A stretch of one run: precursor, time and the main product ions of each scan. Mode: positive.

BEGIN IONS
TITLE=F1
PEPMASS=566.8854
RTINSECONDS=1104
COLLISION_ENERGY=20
136.941 999
218.943 442
300.947 442
138.940 278
316.924 245
466.915 227
302.903 221
286.933 214
END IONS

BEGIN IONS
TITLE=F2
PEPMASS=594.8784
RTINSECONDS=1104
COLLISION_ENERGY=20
136.941 999
316.920 673
218.944 508
END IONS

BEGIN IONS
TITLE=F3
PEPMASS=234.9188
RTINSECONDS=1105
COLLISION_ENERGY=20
136.941 999
END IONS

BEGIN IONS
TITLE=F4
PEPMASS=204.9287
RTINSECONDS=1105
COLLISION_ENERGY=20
120.966 999
END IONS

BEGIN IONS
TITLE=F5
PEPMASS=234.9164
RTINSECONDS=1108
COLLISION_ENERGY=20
136.941 999
138.940 175
END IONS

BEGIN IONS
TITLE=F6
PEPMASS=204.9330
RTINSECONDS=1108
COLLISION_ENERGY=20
120.968 999
END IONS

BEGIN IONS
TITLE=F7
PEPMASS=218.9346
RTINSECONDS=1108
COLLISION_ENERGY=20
136.941 999
138.939 176
98.976 90
END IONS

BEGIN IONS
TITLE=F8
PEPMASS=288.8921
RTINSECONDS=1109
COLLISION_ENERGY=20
136.941 999
122.925 903
END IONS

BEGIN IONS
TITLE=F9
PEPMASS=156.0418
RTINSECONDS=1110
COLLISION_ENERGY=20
98.975 999
END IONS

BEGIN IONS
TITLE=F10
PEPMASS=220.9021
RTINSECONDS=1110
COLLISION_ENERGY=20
136.941 999
138.940 190
END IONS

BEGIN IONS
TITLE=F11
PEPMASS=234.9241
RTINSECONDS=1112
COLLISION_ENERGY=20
136.941 999
138.939 192
END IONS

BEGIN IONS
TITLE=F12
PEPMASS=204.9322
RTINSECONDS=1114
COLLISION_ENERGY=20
120.968 999
END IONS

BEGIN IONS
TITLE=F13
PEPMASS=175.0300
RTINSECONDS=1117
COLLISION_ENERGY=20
118.088 999
END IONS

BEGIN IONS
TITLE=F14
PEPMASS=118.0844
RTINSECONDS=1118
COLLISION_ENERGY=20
118.087 999
END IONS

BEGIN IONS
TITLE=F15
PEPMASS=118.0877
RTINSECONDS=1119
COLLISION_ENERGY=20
118.088 999
END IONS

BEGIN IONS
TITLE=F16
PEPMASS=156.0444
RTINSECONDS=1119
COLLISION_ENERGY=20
98.975 999
END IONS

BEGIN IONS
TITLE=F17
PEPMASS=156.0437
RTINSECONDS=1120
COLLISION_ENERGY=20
98.976 999
END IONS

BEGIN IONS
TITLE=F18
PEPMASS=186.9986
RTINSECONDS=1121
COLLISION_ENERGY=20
104.993 999
END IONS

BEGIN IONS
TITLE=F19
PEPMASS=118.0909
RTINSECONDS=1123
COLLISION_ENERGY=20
118.088 999
END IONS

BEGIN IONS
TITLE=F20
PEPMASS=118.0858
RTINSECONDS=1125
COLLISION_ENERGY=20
118.087 999
72.081 551
END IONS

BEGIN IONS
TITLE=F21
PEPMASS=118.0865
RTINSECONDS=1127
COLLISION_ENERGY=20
118.086 999
END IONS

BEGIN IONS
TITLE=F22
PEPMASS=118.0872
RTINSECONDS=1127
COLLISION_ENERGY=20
118.086 999
END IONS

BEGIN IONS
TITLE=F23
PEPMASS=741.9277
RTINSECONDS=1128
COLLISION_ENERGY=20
534.867 999
706.870 938
END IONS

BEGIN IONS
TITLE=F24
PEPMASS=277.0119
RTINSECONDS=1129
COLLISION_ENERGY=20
98.976 999
116.987 526
END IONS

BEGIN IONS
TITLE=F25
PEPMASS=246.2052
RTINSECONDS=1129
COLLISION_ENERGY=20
246.209 999
END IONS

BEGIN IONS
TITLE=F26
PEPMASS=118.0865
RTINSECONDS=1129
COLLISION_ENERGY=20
118.086 999
END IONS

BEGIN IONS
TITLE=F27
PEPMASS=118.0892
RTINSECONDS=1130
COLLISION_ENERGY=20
118.088 999
END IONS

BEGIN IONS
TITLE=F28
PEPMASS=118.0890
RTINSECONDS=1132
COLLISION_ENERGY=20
118.087 999
END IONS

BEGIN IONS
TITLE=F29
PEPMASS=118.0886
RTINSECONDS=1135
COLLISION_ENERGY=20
118.086 999
END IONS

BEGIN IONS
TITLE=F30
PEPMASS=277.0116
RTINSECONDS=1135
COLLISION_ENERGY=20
98.976 999
END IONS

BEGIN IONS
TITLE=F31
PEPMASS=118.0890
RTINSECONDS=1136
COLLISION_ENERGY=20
118.087 999
END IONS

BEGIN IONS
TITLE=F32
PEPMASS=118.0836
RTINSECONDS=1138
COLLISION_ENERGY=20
118.087 999
END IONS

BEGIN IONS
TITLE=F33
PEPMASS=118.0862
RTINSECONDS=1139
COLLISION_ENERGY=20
118.086 999
END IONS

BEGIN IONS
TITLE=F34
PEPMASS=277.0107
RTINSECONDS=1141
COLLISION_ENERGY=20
98.975 999
END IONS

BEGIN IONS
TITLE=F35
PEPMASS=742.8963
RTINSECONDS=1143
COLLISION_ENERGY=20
534.869 999
706.878 938
END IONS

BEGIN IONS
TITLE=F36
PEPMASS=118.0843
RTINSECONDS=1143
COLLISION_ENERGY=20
118.088 999
END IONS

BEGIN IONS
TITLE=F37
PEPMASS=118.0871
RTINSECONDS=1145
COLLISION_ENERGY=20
118.087 999
END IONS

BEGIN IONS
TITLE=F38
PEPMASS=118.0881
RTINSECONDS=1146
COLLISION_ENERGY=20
118.086 999
END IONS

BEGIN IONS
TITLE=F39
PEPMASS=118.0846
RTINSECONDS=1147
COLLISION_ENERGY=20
118.087 999
END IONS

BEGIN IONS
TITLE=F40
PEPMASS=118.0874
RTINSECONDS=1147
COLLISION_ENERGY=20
118.087 999
END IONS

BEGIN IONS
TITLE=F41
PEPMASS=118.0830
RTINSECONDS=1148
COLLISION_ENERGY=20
118.087 999
END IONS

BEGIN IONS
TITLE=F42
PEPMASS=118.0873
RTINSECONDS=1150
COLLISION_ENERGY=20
118.087 999
END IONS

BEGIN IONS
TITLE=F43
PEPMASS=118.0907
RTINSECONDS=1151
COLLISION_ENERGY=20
118.087 999
END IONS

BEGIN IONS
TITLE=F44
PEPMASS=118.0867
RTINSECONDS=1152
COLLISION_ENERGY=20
118.087 999
END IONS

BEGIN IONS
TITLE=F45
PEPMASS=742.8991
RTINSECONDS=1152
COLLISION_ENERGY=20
534.869 999
706.867 813
516.856 761
552.882 649
END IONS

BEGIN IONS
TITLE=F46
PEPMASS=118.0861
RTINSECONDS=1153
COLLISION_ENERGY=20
118.087 999
END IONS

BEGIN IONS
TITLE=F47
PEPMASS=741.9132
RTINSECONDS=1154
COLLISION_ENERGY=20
706.871 999
534.863 947
516.862 586
552.882 568
724.884 490
END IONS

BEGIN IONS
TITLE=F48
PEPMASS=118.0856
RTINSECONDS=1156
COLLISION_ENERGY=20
118.086 999
END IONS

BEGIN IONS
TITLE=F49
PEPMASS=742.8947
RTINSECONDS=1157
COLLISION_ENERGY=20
706.867 999
534.867 998
516.861 625
END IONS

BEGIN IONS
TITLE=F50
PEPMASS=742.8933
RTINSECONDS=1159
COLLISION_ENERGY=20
534.874 999
706.873 631
516.865 379
552.878 351
END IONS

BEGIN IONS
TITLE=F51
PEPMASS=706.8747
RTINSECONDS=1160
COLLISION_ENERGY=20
534.872 999
END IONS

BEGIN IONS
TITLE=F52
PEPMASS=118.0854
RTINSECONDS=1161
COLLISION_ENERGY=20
118.087 999
END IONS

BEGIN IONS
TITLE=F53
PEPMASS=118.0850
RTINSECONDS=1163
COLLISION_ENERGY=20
118.087 999
END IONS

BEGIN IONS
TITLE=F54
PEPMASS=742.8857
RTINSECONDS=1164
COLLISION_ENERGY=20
534.871 999
706.871 923
516.857 725
724.885 462
552.884 389
END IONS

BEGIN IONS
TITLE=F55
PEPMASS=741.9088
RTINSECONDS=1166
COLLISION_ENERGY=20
706.873 999
534.871 863
516.855 474
724.882 427
END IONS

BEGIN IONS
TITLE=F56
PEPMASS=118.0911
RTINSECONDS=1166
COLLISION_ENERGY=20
118.087 999
END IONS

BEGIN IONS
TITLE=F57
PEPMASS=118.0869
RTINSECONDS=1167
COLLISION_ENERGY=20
118.086 999
END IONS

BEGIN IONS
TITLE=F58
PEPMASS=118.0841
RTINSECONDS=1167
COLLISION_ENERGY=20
118.087 999
END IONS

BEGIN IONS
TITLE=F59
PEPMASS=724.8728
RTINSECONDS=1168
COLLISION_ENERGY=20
534.869 999
END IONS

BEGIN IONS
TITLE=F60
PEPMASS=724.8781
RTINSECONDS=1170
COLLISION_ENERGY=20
534.871 999
END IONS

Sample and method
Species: Homo sapiens
Acquired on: Bruker Impact II QqTOF
Study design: Serum metabolomics of adults with NAFLD-related cirrhosis, grouped as compensated or decompensated at baseline. The study asks whether serum metabolic signatures support gut microbial signatures of hepatic decompensation.
Preparation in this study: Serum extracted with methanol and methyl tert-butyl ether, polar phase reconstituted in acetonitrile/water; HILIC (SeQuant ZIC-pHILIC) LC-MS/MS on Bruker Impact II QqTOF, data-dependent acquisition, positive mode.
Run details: material: serum; method: HILIC; SeQuant ZIC-pHILIC Column; Bruker Impact II QqTOF; clinical group: decompensated NAFLD-related cirrhosis; chromatography: HILIC; SeQuant ZIC-pHILIC Column
Study: Cirrhosis-related metabolomics study
Accession: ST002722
